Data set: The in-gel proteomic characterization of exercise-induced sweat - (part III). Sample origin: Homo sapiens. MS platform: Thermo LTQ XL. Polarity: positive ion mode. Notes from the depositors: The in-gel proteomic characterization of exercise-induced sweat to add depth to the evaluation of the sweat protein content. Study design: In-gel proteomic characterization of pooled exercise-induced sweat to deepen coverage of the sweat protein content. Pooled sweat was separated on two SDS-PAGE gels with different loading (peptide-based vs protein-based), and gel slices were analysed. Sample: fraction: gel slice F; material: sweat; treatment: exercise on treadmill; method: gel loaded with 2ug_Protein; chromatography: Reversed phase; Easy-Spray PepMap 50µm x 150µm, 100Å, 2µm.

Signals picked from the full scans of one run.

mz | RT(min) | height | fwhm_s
799.184 | 10.21 | 8.2e2 | 64
684.873 | 10.34 | 1.7e3 | 103
458.957 | 10.34 | 1.2e3 | 88
556.920 | 10.34 | 1.2e3 | 192
542.910 | 10.34 | 9.4e2 | 120
700.907 | 10.34 | 9.0e2 | 64
562.974 | 10.47 | 4.0e3 | 213
426.922 | 10.47 | 2.3e3 | 231
468.987 | 10.47 | 1.8e3 | 151
530.836 | 10.47 | 1.3e3 | 160
738.768 | 10.47 | 1.1e3 | 112
574.923 | 10.47 | 1.1e3 | 135
513.918 | 10.47 | 1.1e3 | 56
892.231 | 10.47 | 1.0e3 | 191
506.835 | 10.47 | 1.0e3 | 63
674.884 | 10.47 | 7.9e2 | 96
801.782 | 10.47 | 7.7e2 | 32
463.906 | 10.61 | 2.7e3 | 216
569.872 | 10.61 | 2.3e3 | 215
455.876 | 10.61 | 1.9e3 | 184
484.964 | 10.61 | 1.5e3 | 200
543.942 | 10.74 | 2.0e3 | 238
384.904 | 10.74 | 1.6e3 | 208
373.883 | 10.74 | 1.5e3 | 216
380.883 | 10.74 | 1.4e3 | 231
551.858 | 10.74 | 1.3e3 | 216
481.918 | 10.74 | 1.2e3 | 200
602.792 | 10.74 | 1.0e3 | 127
435.906 | 10.74 | 9.6e2 | 135
804.902 | 10.87 | 4.7e3 | 253
464.871 | 10.87 | 4.4e3 | 269
474.897 | 10.87 | 1.1e3 | 95
954.826 | 10.87 | 9.5e2 | 63
690.910 | 11.00 | 3.4e3 | 109
476.942 | 11.00 | 3.1e3 | 214
501.884 | 11.00 | 2.7e3 | 238
454.960 | 11.00 | 2.4e3 | 214
525.937 | 11.00 | 2.0e3 | 47
484.858 | 11.00 | 1.7e3 | 39
519.893 | 11.00 | 1.6e3 | 79
609.911 | 11.00 | 1.4e3 | 215
596.923 | 11.00 | 1.3e3 | 127
583.857 | 11.00 | 1.1e3 | 87
568.884 | 11.13 | 1.4e4 | 238
585.911 | 11.13 | 8.4e3 | 133
472.901 | 11.13 | 5.0e3 | 190
687.833 | 11.13 | 4.9e3 | 282
504.900 | 11.13 | 3.7e3 | 165
465.903 | 11.13 | 2.4e3 | 231
502.869 | 11.13 | 2.2e3 | 159
483.930 | 11.13 | 1.5e3 | 231
359.904 | 11.13 | 1.2e3 | 207
406.936 | 11.27 | 1.8e4 | 284
479.900 | 11.27 | 6.8e3 | 253
496.928 | 11.27 | 5.5e3 | 245
416.900 | 11.27 | 5.2e3 | 276
558.925 | 11.27 | 4.5e3 | 109
457.871 | 11.27 | 4.2e3 | 276
456.884 | 11.27 | 4.0e3 | 140
673.883 | 11.27 | 3.3e3 | 231
830.925 | 11.27 | 3.3e3 | 109
698.949 | 11.27 | 3.1e3 | 182
580.958 | 11.27 | 2.4e3 | 94
927.840 | 11.27 | 2.0e3 | 47
728.886 | 11.27 | 1.8e3 | 143
839.822 | 11.27 | 1.5e3 | 223
709.814 | 11.39 | 1.2e4 | 308
448.876 | 11.39 | 1.0e4 | 269
699.905 | 11.39 | 9.7e3 | 124
573.839 | 11.39 | 8.5e3 | 269
383.918 | 11.39 | 8.0e3 | 156
590.866 | 11.39 | 6.9e3 | 238
444.933 | 11.39 | 5.0e3 | 245
584.851 | 11.39 | 4.6e3 | 245
687.977 | 11.39 | 4.6e3 | 77
591.850 | 11.39 | 4.4e3 | 156
721.886 | 11.39 | 4.3e3 | 157
694.949 | 11.39 | 3.9e3 | 101
571.888 | 11.39 | 3.8e3 | 206
491.924 | 11.39 | 3.3e3 | 132
726.840 | 11.39 | 3.2e3 | 70
533.853 | 11.39 | 3.2e3 | 206
595.863 | 11.39 | 2.9e3 | 118
790.900 | 11.39 | 2.7e3 | 47
481.898 | 11.39 | 2.3e3 | 231
952.839 | 11.39 | 2.2e3 | 70
497.913 | 11.39 | 2.1e3 | 127
407.931 | 11.39 | 1.6e3 | 47
670.950 | 11.52 | 6.5e4 | 108
539.931 | 11.52 | 5.0e4 | 172
784.943 | 11.52 | 4.6e4 | 108
658.879 | 11.52 | 3.2e4 | 115
556.957 | 11.52 | 2.5e4 | 100
801.970 | 11.52 | 1.4e4 | 92
557.942 | 11.52 | 1.3e4 | 116
923.878 | 11.52 | 9.1e3 | 92
443.949 | 11.52 | 5.8e3 | 124
915.962 | 11.52 | 5.5e3 | 61
350.947 | 11.52 | 4.6e3 | 179
807.905 | 11.52 | 4.0e3 | 77
721.808 | 11.52 | 3.4e3 | 61
716.932 | 11.52 | 3.2e3 | 85
756.804 | 11.52 | 2.3e3 | 70
565.924 | 11.52 | 2.3e3 | 126
792.858 | 11.52 | 2.1e3 | 86
637.856 | 11.52 | 2.1e3 | 70
653.924 | 11.65 | 4.7e4 | 180
693.917 | 11.65 | 1.6e4 | 99
928.833 | 11.65 | 1.4e4 | 76
540.915 | 11.65 | 1.4e4 | 276
462.971 | 11.65 | 1.3e4 | 137
478.865 | 11.65 | 1.0e4 | 160
617.908 | 11.65 | 9.7e3 | 115
652.945 | 11.65 | 9.7e3 | 76
367.945 | 11.65 | 7.8e3 | 163
809.879 | 11.65 | 7.1e3 | 123
810.868 | 11.65 | 6.9e3 | 108
614.881 | 11.65 | 6.3e3 | 68
835.878 | 11.65 | 6.1e3 | 70
561.912 | 11.65 | 6.1e3 | 70
464.939 | 11.65 | 5.4e3 | 85
360.901 | 11.65 | 5.0e3 | 125
599.901 | 11.65 | 4.6e3 | 45
615.875 | 11.65 | 3.8e3 | 253
469.865 | 11.65 | 3.2e3 | 253
466.914 | 11.65 | 3.2e3 | 69
541.885 | 11.65 | 3.1e3 | 94
466.854 | 11.65 | 2.3e3 | 54
675.905 | 11.77 | 5.7e4 | 107
564.892 | 11.77 | 4.2e4 | 120
806.925 | 11.77 | 2.8e4 | 92
789.898 | 11.77 | 2.6e4 | 84
440.911 | 11.77 | 1.9e4 | 99
692.932 | 11.77 | 1.9e4 | 99
576.963 | 11.77 | 1.6e4 | 98
445.944 | 11.77 | 1.5e4 | 122
579.923 | 11.77 | 1.4e4 | 115
920.918 | 11.77 | 1.4e4 | 84
362.940 | 11.77 | 1.3e4 | 107
521.926 | 11.77 | 1.2e4 | 108
584.878 | 11.77 | 1.2e4 | 99
842.866 | 11.77 | 7.8e3 | 83
828.881 | 11.77 | 7.7e3 | 85
543.908 | 11.77 | 7.0e3 | 83
597.922 | 11.77 | 6.9e3 | 114
1054.897 | 11.77 | 6.8e3 | 53
429.951 | 11.77 | 6.2e3 | 261
682.845 | 11.77 | 5.0e3 | 61
470.895 | 11.77 | 4.8e3 | 60
507.891 | 11.77 | 4.3e3 | 75
874.838 | 11.77 | 3.4e3 | 45
1099.842 | 11.77 | 3.4e3 | 45
563.867 | 11.77 | 3.3e3 | 85
580.910 | 11.77 | 3.3e3 | 53
1056.895 | 11.77 | 3.3e3 | 38
404.894 | 11.77 | 2.4e3 | 46
680.861 | 11.90 | 6.9e4 | 83
462.893 | 11.90 | 5.2e4 | 113
562.897 | 11.90 | 4.2e4 | 100
581.919 | 11.90 | 3.9e4 | 120
811.881 | 11.90 | 3.3e4 | 98
468.910 | 11.90 | 3.2e4 | 98
526.881 | 11.90 | 3.0e4 | 91
925.873 | 11.90 | 2.3e4 | 83
559.937 | 11.90 | 1.9e4 | 91
676.890 | 11.90 | 1.4e4 | 99
432.893 | 11.90 | 1.3e4 | 172
458.921 | 11.90 | 1.1e4 | 99
810.820 | 11.90 | 1.1e4 | 142
538.952 | 11.90 | 7.9e3 | 91
364.935 | 11.90 | 7.6e3 | 105
836.877 | 11.90 | 5.7e3 | 83
678.869 | 11.90 | 5.4e3 | 83
827.894 | 11.90 | 5.3e3 | 92
385.913 | 11.90 | 5.3e3 | 108
366.911 | 11.90 | 5.2e3 | 98
503.917 | 11.90 | 4.8e3 | 108
682.814 | 11.90 | 4.1e3 | 68
560.922 | 11.90 | 3.6e3 | 53
439.865 | 11.90 | 3.6e3 | 69
1061.850 | 11.90 | 3.5e3 | 53
596.874 | 11.90 | 3.5e3 | 99
556.844 | 11.90 | 3.4e3 | 45
368.985 | 11.90 | 2.8e3 | 53
796.849 | 12.02 | 4.8e4 | 112
692.855 | 12.02 | 1.9e4 | 106
930.827 | 12.02 | 1.9e4 | 98
794.853 | 12.02 | 1.6e4 | 83
480.903 | 12.02 | 1.3e4 | 60
829.891 | 12.02 | 1.2e4 | 68
582.889 | 12.02 | 1.0e4 | 127
352.942 | 12.02 | 9.9e3 | 100
922.913 | 12.02 | 8.4e3 | 119
698.872 | 12.02 | 7.2e3 | 61
954.790 | 12.02 | 7.1e3 | 53
818.813 | 12.02 | 6.7e3 | 90
552.935 | 12.02 | 6.5e3 | 120
1064.804 | 12.02 | 5.8e3 | 45
611.853 | 12.02 | 5.5e3 | 77
715.875 | 12.02 | 5.0e3 | 83
